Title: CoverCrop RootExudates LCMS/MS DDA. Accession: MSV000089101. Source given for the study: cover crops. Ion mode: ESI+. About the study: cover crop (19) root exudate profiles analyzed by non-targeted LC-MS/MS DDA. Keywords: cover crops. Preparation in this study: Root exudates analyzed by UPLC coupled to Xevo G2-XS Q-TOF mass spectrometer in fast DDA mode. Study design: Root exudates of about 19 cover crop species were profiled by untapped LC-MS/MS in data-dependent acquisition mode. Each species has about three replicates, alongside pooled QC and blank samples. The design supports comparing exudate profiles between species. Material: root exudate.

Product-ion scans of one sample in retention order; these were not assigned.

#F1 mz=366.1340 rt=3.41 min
[91.0519 449]
[97.0651 561]
[101.0760 696]
[115.0428 662]
[152.0614 438]
[226.1474 774]
[238.1192 438]
[244.1554 494]
[253.1138 640]
[282.1429 469]
[320.1494 831]
[321.1761 449]
[325.1611 999]
[337.2338 550]

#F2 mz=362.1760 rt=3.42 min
[70.0661 76]
[116.0706 256]
[120.0819 999]
[219.1510 155]
[305.1607 55]

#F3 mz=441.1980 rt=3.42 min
[164.1058 189]
[168.1441 135]
[196.1354 225]
[197.1059 133]
[212.1365 200]
[224.1438 124]
[230.1402 118]
[244.0940 166]
[357.1798 999]
[358.1828 340]
[387.1869 201]
[405.0899 177]
[405.2061 194]
[423.1779 133]

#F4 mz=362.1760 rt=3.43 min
[116.0718 235]
[120.0814 999]
[121.0852 47]
[219.1509 118]

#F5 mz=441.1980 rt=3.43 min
[86.0989 208]
[136.0723 238]
[164.1026 204]
[164.1175 190]
[196.1349 182]
[196.1468 249]
[230.0897 187]
[233.7893 226]
[357.1822 999]
[357.2001 160]
[358.1888 256]
[387.2017 438]
[388.2028 156]
[405.2047 257]

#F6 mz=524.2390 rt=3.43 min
[114.0912 225]
[201.1277 148]
[252.1893 166]
[282.1430 137]
[294.1613 154]
[297.1649 999]
[321.0999 168]
[327.1827 146]
[345.1740 454]
[345.1892 254]
[361.0576 143]
[373.1761 212]
[445.6715 248]
[506.2587 343]

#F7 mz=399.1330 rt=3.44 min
[86.0974 706]
[183.1256 479]
[200.1846 479]
[206.1374 546]
[211.1285 749]
[225.1273 479]
[230.0867 746]
[241.1372 666]
[266.0765 999]
[315.0446 479]
[315.1268 466]
[335.1647 719]
[356.1279 493]
[399.1289 617]

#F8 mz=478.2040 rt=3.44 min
[74.0619 834]
[86.1036 618]
[120.0815 834]
[169.1091 453]
[174.0518 773]
[223.1502 494]
[237.0731 453]
[247.1553 999]
[265.1253 628]
[266.1182 391]
[283.1289 505]
[311.1222 824]
[329.1718 391]
[434.2788 381]

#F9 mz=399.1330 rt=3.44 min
[167.0415 500]
[201.0120 512]
[228.1383 877]
[237.1096 829]
[241.1055 414]
[249.1636 743]
[258.1233 524]
[274.1666 512]
[284.1304 999]
[321.1026 475]
[328.2382 475]
[329.8412 560]
[381.1290 707]
[382.1517 451]

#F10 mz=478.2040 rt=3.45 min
[79.0556 275]
[87.1047 282]
[120.0797 519]
[130.0478 301]
[150.0966 282]
[188.1015 352]
[211.0726 333]
[249.0746 365]
[259.1648 448]
[265.1205 999]
[291.0609 326]
[294.1235 333]
[367.7784 391]
[379.2711 397]

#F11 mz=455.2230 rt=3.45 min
[116.0696 166]
[199.1033 101]
[199.1126 141]
[209.1260 75]
[227.1038 999]
[228.1089 141]
[229.1620 162]
[308.2082 70]
[324.1275 76]
[339.2006 84]
[340.1988 79]
[352.1888 113]
[438.2388 100]
[439.3331 110]

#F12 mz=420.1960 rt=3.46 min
[114.0640 284]
[136.0701 331]
[154.0625 331]
[159.1178 277]
[197.0650 358]
[223.2124 331]
[234.1066 452]
[248.1652 331]
[264.0732 999]
[271.0826 500]
[340.2247 338]
[343.1589 358]
[349.2031 405]
[384.1559 317]

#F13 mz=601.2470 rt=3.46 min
[184.1667 142]
[187.0786 153]
[243.1316 125]
[279.9398 131]
[408.0937 106]
[434.1966 188]
[434.2210 166]
[452.2177 298]
[477.0418 145]
[481.2126 218]
[497.0734 153]
[521.1703 117]
[583.2690 114]
[601.2554 999]

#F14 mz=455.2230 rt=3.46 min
[86.1011 99]
[116.0724 238]
[199.1092 293]
[200.1075 76]
[200.1457 73]
[227.0942 210]
[227.1058 999]
[228.1140 109]
[229.1611 134]
[278.1574 80]
[340.1839 109]
[340.2010 138]
[412.2155 82]
[455.2217 184]

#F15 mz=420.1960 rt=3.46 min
[131.0816 464]
[159.1131 523]
[167.0565 999]
[172.1445 523]
[228.1591 809]
[240.0738 511]
[241.0901 452]
[241.1538 476]
[280.1453 547]
[288.1577 821]
[347.1143 523]
[384.2167 583]
[393.1284 667]
[403.1858 583]

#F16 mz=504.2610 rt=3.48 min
[164.1040 165]
[212.1327 265]
[230.1424 234]
[277.1918 686]
[277.2034 246]
[305.1869 593]
[306.1936 242]
[307.2054 200]
[325.2136 999]
[343.2270 392]
[390.1947 213]
[420.2531 337]
[421.2545 169]
[469.9747 165]

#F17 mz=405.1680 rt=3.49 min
[121.0303 999]
[124.0424 274]
[153.0975 277]
[164.1083 214]
[196.1378 340]
[223.0790 189]
[244.0940 192]
[268.0849 305]
[274.1926 203]
[286.1569 224]
[292.1209 214]
[293.1404 186]
[388.1913 353]
[391.1262 249]

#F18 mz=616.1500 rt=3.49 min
[169.1312 172]
[195.1204 125]
[200.1431 149]
[213.1189 158]
[310.1909 110]
[407.2225 256]
[407.2390 122]
[465.2389 140]
[467.1174 561]
[468.2007 113]
[494.1252 377]
[508.7777 160]
[509.2018 160]
[616.1528 999]

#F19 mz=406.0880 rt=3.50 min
[106.0321 48]
[109.0290 48]
[121.0286 999]
[124.0403 212]
[212.1419 41]
[250.0752 43]
[268.0795 165]
[319.1380 42]
[352.2229 47]

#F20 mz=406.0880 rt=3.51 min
[121.0289 999]
[121.0392 168]
[124.0392 263]
[124.0492 47]
[213.1243 48]
[244.1544 50]
[267.0864 63]
[268.0767 107]
[268.0876 132]
[307.1302 48]
[317.1606 45]

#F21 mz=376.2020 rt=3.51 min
[83.0894 180]
[86.1002 204]
[112.1124 999]
[128.1111 208]
[164.1063 414]
[166.1218 143]
[172.1340 419]
[187.0938 168]
[200.1254 152]
[256.1202 154]
[316.1752 256]
[323.1908 206]
[323.2055 434]
[376.2065 219]

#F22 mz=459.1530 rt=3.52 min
[120.0775 423]
[120.0861 999]
[121.1092 76]
[132.0479 161]
[166.0905 141]
[171.1285 97]
[174.0988 69]
[181.0994 92]
[182.0910 70]
[185.1668 67]
[246.1378 67]
[383.6827 69]
[418.7207 92]
[442.2986 104]

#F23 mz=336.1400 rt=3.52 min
[120.0793 68]
[136.0625 999]
[136.0703 209]
[137.0619 68]
[143.1192 106]
[218.1138 51]

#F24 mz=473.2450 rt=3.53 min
[132.1003 139]
[143.1187 999]
[150.0622 170]
[171.1151 138]
[189.1220 463]
[201.1121 111]
[254.1251 126]
[257.1742 253]
[285.1596 227]
[297.1897 174]
[303.1662 138]
[437.1886 107]
[446.1992 168]
[473.2508 266]

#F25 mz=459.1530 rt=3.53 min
[86.0993 122]
[116.0671 73]
[120.0814 999]
[132.1028 70]
[161.1007 70]
[166.0901 112]
[213.1641 91]
[228.1220 70]
[255.1440 70]
[272.1530 160]
[283.1383 96]
[299.1814 68]
[331.1469 122]
[440.1922 88]

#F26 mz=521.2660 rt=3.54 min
[112.1063 324]
[136.0795 319]
[211.1470 347]
[223.0759 347]
[249.1367 599]
[255.0788 403]
[295.1759 347]
[336.1586 331]
[390.1816 324]
[441.0767 371]
[462.1956 410]
[487.1331 387]
[504.3026 450]
[521.2737 999]

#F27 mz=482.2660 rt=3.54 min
[70.0679 56]
[110.0776 60]
[112.0868 53]
[133.1156 49]
[142.1293 73]
[167.0348 47]
[213.1264 999]
[252.1867 55]
[254.1073 50]
[305.0843 48]
[320.2193 104]
[330.1441 76]
[385.2752 49]
[466.3148 55]

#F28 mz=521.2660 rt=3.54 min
[120.0835 591]
[183.1660 577]
[184.0839 662]
[206.9690 605]
[217.1404 999]
[281.1197 746]
[306.2169 563]
[313.1507 619]
[334.3253 731]
[343.1642 577]
[391.2210 633]
[393.2419 662]
[417.1606 844]
[486.2259 577]

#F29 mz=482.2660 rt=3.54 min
[70.0663 58]
[72.0864 133]
[100.0776 51]
[116.0670 139]
[132.1124 75]
[136.0757 60]
[140.0443 58]
[213.1251 999]
[320.2305 67]
[378.1773 66]
[385.0738 95]
[418.2056 53]
[423.2642 58]
[465.2690 53]

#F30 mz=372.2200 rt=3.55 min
[96.0820 68]
[97.0705 43]
[114.0928 999]
[115.0854 48]
[115.0977 80]
[131.1202 51]
[178.1307 105]
[197.1295 46]
[210.1494 86]
[222.1514 74]
[224.1264 91]
[228.1593 151]
[228.1685 59]
[337.2122 49]

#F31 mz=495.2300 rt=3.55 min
[136.0588 79]
[166.0864 93]
[171.0947 77]
[195.1281 85]
[252.1792 99]
[296.1512 83]
[315.0884 97]
[331.6816 91]
[382.1704 999]
[383.1765 120]
[386.1783 93]
[460.2510 164]
[477.1764 170]
[478.1558 184]

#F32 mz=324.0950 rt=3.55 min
[107.0580 390]
[121.0348 260]
[127.0587 197]
[208.1685 344]
[209.1808 243]
[218.0550 185]
[226.1209 218]
[242.0880 252]
[243.1248 206]
[247.0772 210]
[278.1087 336]
[278.1231 999]
[279.1215 735]
[307.1895 227]

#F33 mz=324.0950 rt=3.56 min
[107.0846 197]
[110.0400 125]
[120.0520 175]
[126.0877 128]
[130.0511 142]
[131.0899 192]
[151.0840 147]
[152.0571 239]
[183.0851 122]
[184.0809 294]
[235.0802 180]
[278.1129 596]
[278.1245 999]
[279.1226 441]

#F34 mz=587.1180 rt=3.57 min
[425.3774 58]
[467.1183 87]
[479.0885 52]
[497.1083 202]
[498.1029 48]
[509.1143 106]
[516.1221 81]
[527.1179 74]
[551.1079 68]
[551.1228 159]
[552.1193 63]
[569.1289 999]
[570.1139 62]
[570.1320 142]

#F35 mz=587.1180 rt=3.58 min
[467.1117 68]
[479.1010 42]
[497.1031 41]
[509.1050 80]
[527.1253 53]
[533.1112 51]
[533.1263 53]
[551.1133 180]
[551.1334 125]
[569.1280 999]
[570.1308 230]

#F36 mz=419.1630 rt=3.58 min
[105.0756 319]
[193.0470 381]
[200.0844 562]
[232.0920 347]
[261.0769 319]
[263.1855 326]
[303.2061 375]
[306.1042 407]
[309.0976 500]
[331.1776 444]
[333.1424 354]
[337.1426 312]
[402.1147 319]
[419.1606 999]

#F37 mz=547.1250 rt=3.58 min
[325.0725 296]
[379.0815 822]
[380.0896 402]
[397.0882 999]
[433.0986 540]
[439.1008 276]
[451.0978 525]
[457.1156 501]
[469.1241 369]
[475.1011 252]
[481.1174 520]
[493.1210 417]
[511.1238 330]
[529.1240 300]

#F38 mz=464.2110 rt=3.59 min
[72.0866 582]
[86.1045 735]
[134.0558 702]
[174.0830 659]
[177.0647 812]
[179.0796 654]
[223.0750 582]
[261.1351 812]
[267.1301 856]
[272.0845 999]
[277.1228 724]
[282.1566 659]
[368.1836 889]
[456.6833 593]

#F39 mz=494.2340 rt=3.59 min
[104.1078 466]
[112.1103 475]
[120.0797 446]
[136.0628 591]
[215.1518 417]
[270.1776 427]
[276.1516 785]
[277.1546 436]
[297.1251 921]
[297.1573 917]
[308.2238 708]
[315.1748 417]
[333.1784 466]
[494.2348 999]

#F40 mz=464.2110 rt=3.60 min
[121.0339 359]
[125.0492 491]
[153.0615 359]
[177.0672 351]
[178.0584 452]
[179.0802 834]
[179.0861 448]
[213.1350 429]
[216.0990 663]
[219.1203 476]
[316.1740 398]
[328.7100 999]
[418.1332 445]
[446.2614 452]

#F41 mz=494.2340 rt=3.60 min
[112.1138 125]
[129.1142 159]
[229.0849 141]
[252.1233 149]
[264.1072 127]
[279.1390 234]
[281.0755 109]
[284.0895 178]
[297.1613 999]
[319.0943 173]
[343.0699 435]
[379.2350 119]
[411.2283 114]
[477.2011 112]

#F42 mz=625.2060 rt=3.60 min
[107.0486 161]
[127.0429 130]
[145.0511 621]
[153.0569 263]
[279.0903 484]
[297.0995 999]
[298.0970 89]
[380.2178 224]
[380.2390 88]
[476.2268 73]
[496.1661 68]
[527.7526 85]
[582.7945 101]
[625.2141 330]

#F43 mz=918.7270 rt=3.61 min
[245.1102 142]
[476.2202 151]
[668.3671 212]
[689.8046 139]
[689.8246 124]
[718.8262 166]
[863.0323 130]
[899.3886 182]
[899.4190 706]
[899.9121 463]
[899.9352 863]
[900.0089 133]
[900.4223 999]
[900.9033 142]

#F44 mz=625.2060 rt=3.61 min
[107.0448 312]
[107.0520 408]
[127.0383 350]
[145.0501 650]
[145.0568 313]
[153.0571 726]
[261.0802 160]
[279.0852 713]
[280.0918 170]
[297.0970 999]
[380.2157 290]
[494.1934 98]
[567.7265 116]
[625.2134 301]

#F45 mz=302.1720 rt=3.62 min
[86.0971 999]
[97.0700 112]
[98.1021 141]
[101.0470 127]
[105.0767 74]
[107.0499 101]
[120.0491 70]
[125.0555 80]
[132.1032 102]
[136.0653 102]
[143.1180 858]
[159.0844 69]
[256.1399 75]
[284.2293 87]

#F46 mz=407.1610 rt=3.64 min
[349.1836 999]
[350.1887 129]
[350.2014 58]

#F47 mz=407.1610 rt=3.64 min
[349.1858 999]
[350.1893 100]

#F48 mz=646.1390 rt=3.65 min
[88.0446 384]
[213.1302 653]
[289.0281 422]
[335.1345 512]
[340.1482 422]
[343.0619 435]
[363.0771 397]
[400.7128 435]
[421.1354 474]
[423.1135 627]
[516.2371 538]
[531.2588 486]
[560.4380 999]
[593.8675 461]

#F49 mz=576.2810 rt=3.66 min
[199.1100 90]
[213.1262 999]
[214.1248 89]
[223.1126 117]
[251.1116 81]
[276.1064 83]
[370.0820 100]
[440.2430 142]
[509.3031 110]
[531.2664 134]
[536.6967 81]
[558.3456 81]
[565.3516 153]
[576.2835 87]

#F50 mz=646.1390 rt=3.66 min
[70.0714 450]
[136.0686 874]
[142.0539 425]
[142.0896 400]
[214.1209 400]
[215.0782 450]
[246.1613 650]
[318.3324 475]
[335.1246 637]
[383.8908 412]
[419.1417 637]
[486.1721 650]
[581.3005 712]
[628.2443 999]

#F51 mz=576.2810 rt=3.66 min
[84.0834 165]
[116.0711 258]
[116.0793 123]
[177.1113 143]
[198.0856 118]
[213.1237 999]
[213.1410 206]
[318.1828 118]
[387.0994 156]
[404.2642 123]
[413.0999 151]
[537.9647 123]
[542.2474 258]
[558.2123 118]

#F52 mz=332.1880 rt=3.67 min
[86.0953 274]
[128.1070 196]
[129.0757 59]
[132.0873 69]
[136.0454 156]
[138.0583 78]
[159.1052 47]
[166.0565 481]
[173.1316 999]
[179.1010 154]
[210.0413 142]
[210.0522 143]
[234.1144 125]
[315.1419 54]

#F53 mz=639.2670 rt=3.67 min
[285.0393 416]
[305.1754 361]
[341.3155 416]
[394.2404 583]
[424.2432 694]
[445.1011 351]
[459.2206 453]
[478.1202 416]
[491.6903 351]
[536.2958 999]
[543.6750 370]
[617.2295 351]
[621.2149 453]
[623.2408 370]

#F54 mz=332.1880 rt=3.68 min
[86.1004 145]
[128.1049 214]
[136.0724 124]
[145.0484 115]
[156.0686 168]
[161.0750 151]
[166.0534 865]
[166.0634 348]
[166.0741 131]
[170.0952 188]
[173.1245 661]
[173.1340 999]
[179.0930 127]
[210.0397 441]

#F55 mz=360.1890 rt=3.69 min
[86.0973 173]
[132.1003 59]
[138.0935 48]
[141.1059 136]
[142.0905 45]
[144.1023 69]
[156.1047 201]
[183.1186 45]
[201.1250 999]
[202.1290 100]

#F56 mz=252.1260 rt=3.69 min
[84.9603 121]
[94.0656 236]
[104.1123 128]
[120.0808 128]
[122.0684 240]
[123.0629 143]
[123.0686 351]
[123.0771 424]
[136.0759 442]
[153.0692 168]
[192.1376 128]
[206.1573 268]
[234.1506 999]
[235.1512 187]

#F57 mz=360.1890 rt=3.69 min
[86.0946 236]
[86.1023 378]
[88.0408 131]
[130.0856 65]
[141.1024 194]
[156.1024 387]
[166.0910 71]
[183.1159 106]
[198.0926 66]
[201.1251 999]
[202.1232 90]
[202.1392 67]
[299.1569 65]
[303.1439 80]

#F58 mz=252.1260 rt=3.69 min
[84.9633 262]
[122.0602 582]
[123.0688 238]
[124.0743 146]
[136.0859 152]
[141.0694 143]
[153.0625 489]
[153.1038 283]
[166.0507 206]
[206.1469 293]
[234.1419 311]
[234.1500 999]
[235.1504 225]
[236.1819 149]

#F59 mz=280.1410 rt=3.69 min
[104.0665 278]
[120.0842 568]
[121.0821 467]
[121.0896 353]
[154.0783 149]
[155.0949 217]
[172.0456 152]
[199.1131 175]
[201.0464 294]
[201.0583 188]
[202.0515 999]
[202.0615 274]
[230.1249 146]
[238.0701 220]

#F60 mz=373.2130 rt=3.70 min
[86.0912 235]
[86.0974 693]
[131.1212 221]
[132.1027 205]
[197.1287 356]
[200.0723 165]
[208.0943 175]
[214.1493 211]
[215.1415 243]
[223.0423 238]
[242.1458 653]
[242.1560 999]
[243.1340 294]
[256.1947 173]

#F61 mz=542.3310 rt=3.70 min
[117.0376 112]
[200.1480 133]
[203.0349 101]
[203.1024 105]
[326.2754 118]
[344.2780 88]
[354.2841 131]
[355.2382 101]
[362.2901 425]
[363.2975 122]
[380.3017 999]
[381.3108 217]
[524.3414 333]
[526.2932 90]

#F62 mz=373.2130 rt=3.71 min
[86.0994 999]
[131.1190 230]
[132.1023 270]
[141.0690 95]
[172.0852 99]
[178.1307 92]
[197.1286 369]
[200.0772 124]
[208.1013 155]
[215.1333 141]
[215.1453 236]
[242.1533 373]
[243.1337 273]
[283.0804 111]

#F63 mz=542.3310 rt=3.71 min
[270.2177 157]
[296.0640 247]
[311.0880 157]
[344.2893 247]
[362.2865 333]
[362.2966 911]
[362.3159 216]
[380.2925 570]
[380.3083 999]
[381.3036 190]
[400.1983 179]
[408.6784 176]
[414.2114 291]
[478.2402 183]

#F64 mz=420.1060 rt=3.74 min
[70.0657 316]
[112.1118 487]
[168.1436 277]
[191.1542 451]
[211.1049 316]
[269.1235 297]
[276.1697 284]
[317.1161 258]
[324.1952 999]
[338.1850 516]
[339.1534 277]
[341.1800 432]
[377.2301 400]
[402.1994 303]

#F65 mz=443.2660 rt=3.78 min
[86.0948 372]
[86.0997 639]
[116.0774 243]
[118.0591 179]
[156.1184 277]
[175.1181 999]
[175.1301 349]
[176.1193 297]
[186.1231 274]
[205.0923 311]
[227.1205 317]
[248.0847 200]
[271.1674 294]
[271.1822 673]

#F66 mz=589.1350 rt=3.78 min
[132.1076 687]
[203.0387 479]
[231.1043 572]
[269.1254 489]
[276.2005 416]
[369.2035 458]
[373.1267 853]
[376.7036 375]
[393.1221 427]
[437.1085 999]
[500.6123 562]
[502.2365 479]
[534.2396 666]
[550.2103 385]

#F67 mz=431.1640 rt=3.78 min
[86.0978 221]
[89.0616 403]
[116.0738 283]
[117.0709 190]
[133.0840 411]
[133.0907 632]
[136.0639 255]
[141.1034 205]
[177.1169 210]
[283.0808 236]
[283.1137 525]
[283.1285 252]
[301.1255 999]
[431.1590 225]

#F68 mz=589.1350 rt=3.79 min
[286.1328 657]
[286.1895 462]
[294.1791 398]
[307.0511 425]
[307.1861 620]
[337.1433 592]
[340.1131 407]
[404.1022 999]
[427.1957 361]
[433.0897 379]
[437.1126 648]
[463.0184 370]
[506.3225 379]
[572.1784 657]

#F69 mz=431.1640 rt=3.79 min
[89.0607 999]
[133.0836 619]
[157.0910 142]
[177.1096 303]
[201.1276 175]
[225.0768 201]
[246.0843 133]
[272.1437 159]
[283.1164 552]
[301.1207 242]
[301.1312 220]
[309.1191 178]
[342.1537 130]
[431.1701 291]

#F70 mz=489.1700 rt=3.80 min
[94.0668 552]
[145.0675 454]
[201.1239 524]
[236.1078 444]
[272.1692 433]
[275.0746 595]
[292.1163 552]
[313.1659 999]
[314.1677 984]
[317.0907 454]
[330.1519 465]
[341.0723 476]
[356.1782 671]
[422.0975 552]

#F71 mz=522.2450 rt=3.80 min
[104.1046 393]
[204.0920 347]
[215.0850 213]
[235.1541 285]
[297.1486 285]
[307.1369 314]
[309.1386 372]
[309.1527 218]
[339.1290 272]
[340.2422 351]
[355.1827 230]
[451.1799 234]
[464.2381 999]
[512.2761 406]

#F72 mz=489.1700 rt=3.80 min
[136.0688 751]
[173.1297 292]
[219.1393 343]
[227.1009 343]
[240.1251 387]
[264.0961 335]
[284.1080 365]
[313.1573 423]
[327.1847 409]
[345.6593 365]
[348.0693 999]
[356.2617 335]
[401.0875 606]
[450.1607 314]

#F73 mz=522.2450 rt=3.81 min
[180.1084 251]
[244.1338 322]
[279.1323 475]
[327.1537 239]
[340.2457 525]
[340.2582 440]
[345.1624 251]
[348.1720 231]
[420.2150 373]
[438.2421 248]
[464.2422 527]
[468.2480 396]
[504.3247 271]
[522.2526 999]

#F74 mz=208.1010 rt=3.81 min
[84.9563 430]
[84.9616 999]
[126.0536 210]
[126.0612 87]
[135.0859 78]
[139.9696 42]
[150.0364 55]
[153.0697 47]
[180.0896 43]

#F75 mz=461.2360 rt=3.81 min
[86.0944 333]
[104.1196 173]
[105.0751 129]
[112.1133 999]
[120.0808 123]
[136.0659 126]
[141.1027 135]
[153.1267 159]
[289.1015 118]
[328.2171 129]
[329.0568 126]
[365.0542 159]
[443.2132 143]
[444.2311 165]

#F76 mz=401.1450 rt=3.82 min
[171.1158 188]
[205.1022 192]
[271.1040 316]
[275.1064 201]
[283.1059 235]
[293.1194 222]
[301.1174 999]
[327.1039 612]
[343.1238 945]
[343.1401 595]
[343.1813 261]
[344.1330 227]
[366.1937 252]
[384.2096 218]

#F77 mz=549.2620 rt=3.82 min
[91.0546 505]
[154.1246 408]
[263.1449 440]
[335.1710 505]
[346.1094 816]
[359.1489 430]
[389.1616 451]
[392.0894 612]
[406.1693 365]
[408.1697 398]
[423.1899 763]
[450.2333 451]
[476.2206 999]
[531.3484 365]

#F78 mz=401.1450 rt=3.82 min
[136.0601 191]
[163.1202 219]
[185.1776 304]
[190.1644 140]
[214.0025 164]
[228.1159 167]
[243.1608 140]
[253.1080 182]
[271.1103 210]
[301.1187 863]
[335.6573 173]
[343.1289 999]
[344.1329 164]
[384.1744 194]

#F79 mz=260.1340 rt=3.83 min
[105.0696 247]
[115.0548 103]
[133.0655 999]
[136.9444 134]
[147.0454 124]
[154.1624 162]
[160.0788 275]
[160.1103 111]
[186.0904 104]
[196.0774 108]
[198.0810 111]
[213.0870 188]
[214.0868 124]
[215.0844 111]

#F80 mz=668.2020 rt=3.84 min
[112.1159 183]
[290.1422 183]
[293.1843 145]
[300.1061 156]
[312.1444 164]
[391.1696 137]
[422.2734 211]
[436.2335 179]
[481.6677 225]
[506.2067 202]
[529.7042 153]
[585.0186 153]
[632.3306 149]
[668.2078 999]

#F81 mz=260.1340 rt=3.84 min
[91.0564 176]
[105.0718 583]
[120.0287 223]
[133.0617 999]
[133.0697 999]
[133.0768 377]
[136.0630 348]
[136.9347 198]
[147.0887 186]
[184.0875 267]
[197.0874 275]
[199.0607 308]
[212.0681 202]
[229.1182 352]

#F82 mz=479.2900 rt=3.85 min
[86.0978 662]
[136.0685 812]
[166.1319 954]
[195.1610 999]
[231.0502 572]
[283.1095 494]
[340.0794 718]
[341.2329 561]
[366.2510 606]
[367.9579 662]
[374.1072 505]
[377.2050 483]
[389.0829 460]
[462.2639 493]

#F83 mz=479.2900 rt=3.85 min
[109.0243 689]
[126.1306 591]
[136.0622 999]
[139.0806 674]
[145.1109 809]
[191.0301 570]
[191.1184 570]
[211.1433 659]
[243.1415 645]
[249.1253 584]
[266.1685 570]
[280.2106 645]
[371.1627 599]
[463.1733 676]

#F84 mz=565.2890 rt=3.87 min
[112.1106 396]
[121.0317 534]
[151.0780 327]
[211.1567 362]
[381.1323 345]
[403.0917 379]
[434.2332 663]
[483.1120 336]
[521.3442 311]
[521.3586 999]
[522.3342 388]
[525.1593 448]
[537.1837 353]
[548.3603 319]

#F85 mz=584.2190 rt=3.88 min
[100.1140 999]
[112.1096 379]
[203.0653 368]
[221.0959 358]
[267.1362 505]
[268.1322 400]
[281.0534 379]
[400.1592 547]
[425.1532 431]
[437.3410 747]
[438.2406 884]
[452.2572 505]
[470.1698 505]
[566.2709 484]

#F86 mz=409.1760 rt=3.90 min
[148.1103 233]
[149.0279 243]
[165.1375 999]
[165.1459 324]
[183.0576 130]
[208.1358 140]
[228.0536 140]
[277.1660 575]
[296.9613 128]
[346.1450 126]
[374.1602 341]
[374.1854 149]
[391.1922 126]
[392.1743 381]

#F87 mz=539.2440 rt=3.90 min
[124.0847 336]
[127.8366 336]
[152.0423 336]
[156.0801 429]
[191.1802 495]
[235.0029 401]
[273.1520 355]
[322.1827 803]
[324.2576 411]
[327.1330 373]
[333.2614 532]
[431.1112 364]
[499.6660 999]
[518.2296 551]

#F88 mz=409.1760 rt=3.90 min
[110.1066 146]
[120.0780 127]
[126.0556 122]
[162.0843 260]
[165.1396 999]
[208.1342 246]
[277.1685 636]
[292.0891 125]
[296.1263 223]
[302.0811 132]
[374.1581 307]
[374.1757 122]
[379.1808 162]
[392.1746 657]

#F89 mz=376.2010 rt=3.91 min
[69.0751 610]
[84.0814 610]
[84.0882 519]
[98.9931 506]
[120.0782 545]
[136.0695 534]
[172.0939 480]
[191.0857 545]
[216.0786 455]
[247.1868 636]
[259.1392 532]
[270.1391 999]
[297.1524 675]
[316.1631 649]

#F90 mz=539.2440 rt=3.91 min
[194.1672 514]
[261.1133 999]
[312.1621 558]
[324.2525 822]
[398.0481 544]
[408.0964 529]
[439.1584 517]
[441.2105 617]
[448.2339 558]
[461.3442 690]
[503.2222 867]
[515.0934 720]
[522.2664 661]
[522.2932 573]

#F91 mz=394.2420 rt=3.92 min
[74.0593 165]
[74.0640 163]
[95.0870 107]
[180.0463 129]
[265.1588 125]
[267.1664 567]
[340.2507 237]
[344.1711 139]
[358.2606 999]
[359.2663 186]
[376.1575 113]
[376.2694 674]
[376.2931 124]
[377.2784 125]
